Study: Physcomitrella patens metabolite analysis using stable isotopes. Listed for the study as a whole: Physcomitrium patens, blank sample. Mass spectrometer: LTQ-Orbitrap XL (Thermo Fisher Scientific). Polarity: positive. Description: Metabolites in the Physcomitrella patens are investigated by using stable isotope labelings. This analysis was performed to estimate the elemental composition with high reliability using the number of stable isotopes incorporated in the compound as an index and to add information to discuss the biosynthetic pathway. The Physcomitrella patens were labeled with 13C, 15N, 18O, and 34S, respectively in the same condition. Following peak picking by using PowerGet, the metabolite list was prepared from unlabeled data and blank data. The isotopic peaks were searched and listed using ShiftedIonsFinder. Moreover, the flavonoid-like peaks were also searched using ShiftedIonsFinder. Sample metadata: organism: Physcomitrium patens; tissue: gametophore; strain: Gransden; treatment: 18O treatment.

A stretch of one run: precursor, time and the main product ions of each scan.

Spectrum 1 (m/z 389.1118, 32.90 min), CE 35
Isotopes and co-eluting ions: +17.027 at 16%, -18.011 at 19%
Ion m/z	norm. int.
149.1417	12
166.8907	9
223.0706	5
297.0568	100
370.4274	4
371.0583	17

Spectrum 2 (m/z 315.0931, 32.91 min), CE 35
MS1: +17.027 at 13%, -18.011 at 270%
Ion m/z	norm. int.
186.9130	5
202.9600	3
223.1475	16
237.1501	4
241.2514	6
256.9725	4
269.0829	4
274.0161	26
279.0109	5
282.7230	4
286.9200	7
297.0151	100
298.2806	5

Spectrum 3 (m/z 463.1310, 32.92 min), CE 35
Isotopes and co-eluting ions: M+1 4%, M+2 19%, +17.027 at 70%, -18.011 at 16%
Ion m/z	norm. int.
177.0249	4
297.0255	8
371.2298	12
382.0536	5
399.1784	6
400.0499	6
417.3379	4
421.8753	38
427.0251	9
429.1366	11
438.8103	3
442.4755	3
444.9393	100
453.7340	7

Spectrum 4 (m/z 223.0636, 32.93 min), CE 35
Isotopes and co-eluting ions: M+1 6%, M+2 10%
Ion m/z	norm. int.
182.9753	4
207.0866	100
208.1435	19
209.0523	9

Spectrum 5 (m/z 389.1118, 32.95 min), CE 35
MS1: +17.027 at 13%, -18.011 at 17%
Ion m/z	norm. int.
149.0687	13
166.9400	9
223.1953	4
281.0569	6
296.9104	100
370.9339	14

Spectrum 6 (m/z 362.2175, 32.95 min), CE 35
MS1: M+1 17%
Ion m/z	norm. int.
238.1653	11
256.1794	7
272.1724	100
306.0566	83
344.1184	5

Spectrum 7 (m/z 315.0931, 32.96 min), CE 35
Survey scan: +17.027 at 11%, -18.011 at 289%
Ion m/z	norm. int.
96.9376	4
133.1489	4
151.1637	5
173.9738	4
223.1170	13
271.2682	5
273.2141	6
273.9356	34
287.1367	11
289.7915	4
292.0156	6
294.8333	18
296.9646	100
299.0738	5

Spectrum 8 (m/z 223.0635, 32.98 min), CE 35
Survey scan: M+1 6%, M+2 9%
Ion m/z	norm. int.
183.0016	4
207.0849	100
208.1099	19
209.0624	9

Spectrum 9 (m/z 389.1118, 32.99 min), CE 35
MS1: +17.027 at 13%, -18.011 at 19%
Ion m/z	norm. int.
149.1391	14
223.1303	5
297.0153	100
343.1531	5
371.1016	16

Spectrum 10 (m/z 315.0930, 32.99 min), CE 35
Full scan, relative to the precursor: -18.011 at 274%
Ion m/z	norm. int.
203.1378	3
223.1369	8
245.0909	9
269.0247	3
272.8968	8
274.0125	21
278.8535	8
294.1199	3
297.0396	100
308.8867	3

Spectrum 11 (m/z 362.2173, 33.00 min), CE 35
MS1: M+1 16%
Ion m/z	norm. int.
238.1722	7
256.2495	7
272.1971	100
306.1283	82
321.0279	8
344.2356	4

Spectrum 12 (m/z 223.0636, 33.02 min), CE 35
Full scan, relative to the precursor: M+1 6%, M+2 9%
Ion m/z	norm. int.
183.1109	3
207.0932	100
208.1575	17
209.0455	7

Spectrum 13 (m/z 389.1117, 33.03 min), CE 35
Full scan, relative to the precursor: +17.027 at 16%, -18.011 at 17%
Ion m/z	norm. int.
149.0817	11
167.0183	5
223.1190	6
296.9486	100
370.9490	19

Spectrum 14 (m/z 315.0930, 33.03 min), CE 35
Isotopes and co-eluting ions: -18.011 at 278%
Ion m/z	norm. int.
185.0603	5
203.1165	4
223.1824	12
241.2277	3
255.2096	3
268.6983	5
269.8026	3
271.0100	3
273.6947	18
291.8338	6
294.1184	3
296.9504	100
299.1293	6
305.7668	6

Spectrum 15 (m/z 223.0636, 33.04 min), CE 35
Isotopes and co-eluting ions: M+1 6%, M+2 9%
Ion m/z	norm. int.
182.9835	17
207.2442	9
208.0629	100
210.0545	9

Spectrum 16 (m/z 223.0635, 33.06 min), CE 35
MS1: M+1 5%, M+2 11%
Ion m/z	norm. int.
182.9621	4
207.0928	100
208.1008	19
209.0865	9

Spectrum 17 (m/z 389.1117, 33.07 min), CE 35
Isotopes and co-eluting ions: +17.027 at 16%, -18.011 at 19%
Ion m/z	norm. int.
149.1089	8
166.8416	7
223.0288	5
281.2211	4
297.0258	100
371.0862	15

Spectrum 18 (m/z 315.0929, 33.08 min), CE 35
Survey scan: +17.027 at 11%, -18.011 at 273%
Ion m/z	norm. int.
215.9982	3
223.0731	6
241.2181	6
255.2653	6
270.1940	7
271.0642	4
274.0472	25
279.2002	10
286.9982	10
291.7300	8
296.9524	100
297.7939	6
305.9451	11
306.9301	4

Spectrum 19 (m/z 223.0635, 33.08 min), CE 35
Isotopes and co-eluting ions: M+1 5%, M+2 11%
Ion m/z	norm. int.
183.0706	15
207.2066	7
208.0953	100
210.1026	8

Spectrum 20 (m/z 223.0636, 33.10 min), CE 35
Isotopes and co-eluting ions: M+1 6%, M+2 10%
Ion m/z	norm. int.
182.9693	3
207.0957	100
208.1459	18
209.0599	8

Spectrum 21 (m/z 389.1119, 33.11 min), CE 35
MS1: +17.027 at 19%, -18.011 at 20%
Ion m/z	norm. int.
149.1319	12
166.8085	6
223.1845	5
296.9604	100
371.2090	16

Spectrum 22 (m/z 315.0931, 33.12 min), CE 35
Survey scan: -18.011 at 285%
Ion m/z	norm. int.
223.0031	6
227.0629	3
255.2165	7
269.1119	9
272.8899	3
273.8134	31
287.3394	5
291.9994	4
296.9177	100
298.8691	5
305.9127	6

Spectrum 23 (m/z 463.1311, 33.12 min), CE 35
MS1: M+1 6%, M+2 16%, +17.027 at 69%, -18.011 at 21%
Ion m/z	norm. int.
195.1295	10
296.7249	10
346.2372	12
371.0783	8
417.1286	9
418.1678	11
422.2590	52
427.1311	19
442.0383	14
443.3528	13
444.5136	68
445.1409	100
446.0262	11
454.2245	25

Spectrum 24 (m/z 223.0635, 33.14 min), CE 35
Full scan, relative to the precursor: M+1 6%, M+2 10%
Ion m/z	norm. int.
183.0036	3
207.1358	100
208.0885	19
209.0273	9

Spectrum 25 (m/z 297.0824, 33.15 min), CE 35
Ion m/z	norm. int.
281.1279	100

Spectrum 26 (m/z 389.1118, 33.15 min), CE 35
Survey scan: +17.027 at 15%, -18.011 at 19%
Ion m/z	norm. int.
149.1019	9
166.8370	6
223.1463	6
281.0847	4
296.9763	100
371.2109	15

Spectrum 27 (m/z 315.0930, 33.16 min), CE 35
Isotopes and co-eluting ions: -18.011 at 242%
Ion m/z	norm. int.
187.1266	4
223.1805	15
251.1697	4
255.0763	4
269.0025	10
273.2489	14
273.9009	19
279.0394	3
286.9500	12
291.8953	9
294.2779	6
296.9192	100
298.0418	6
299.0247	4

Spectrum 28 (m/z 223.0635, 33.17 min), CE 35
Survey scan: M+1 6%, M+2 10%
Ion m/z	norm. int.
182.9770	15
207.2035	8
208.0988	100
210.0117	9

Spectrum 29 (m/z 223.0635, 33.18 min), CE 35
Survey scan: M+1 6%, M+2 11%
Ion m/z	norm. int.
182.9884	4
207.0761	100
208.0595	20
209.0394	9

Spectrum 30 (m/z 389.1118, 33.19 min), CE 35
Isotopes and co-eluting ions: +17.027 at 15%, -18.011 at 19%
Ion m/z	norm. int.
149.1324	13
166.9127	7
223.0528	4
281.0292	4
296.9439	100
348.0738	4
371.0164	20
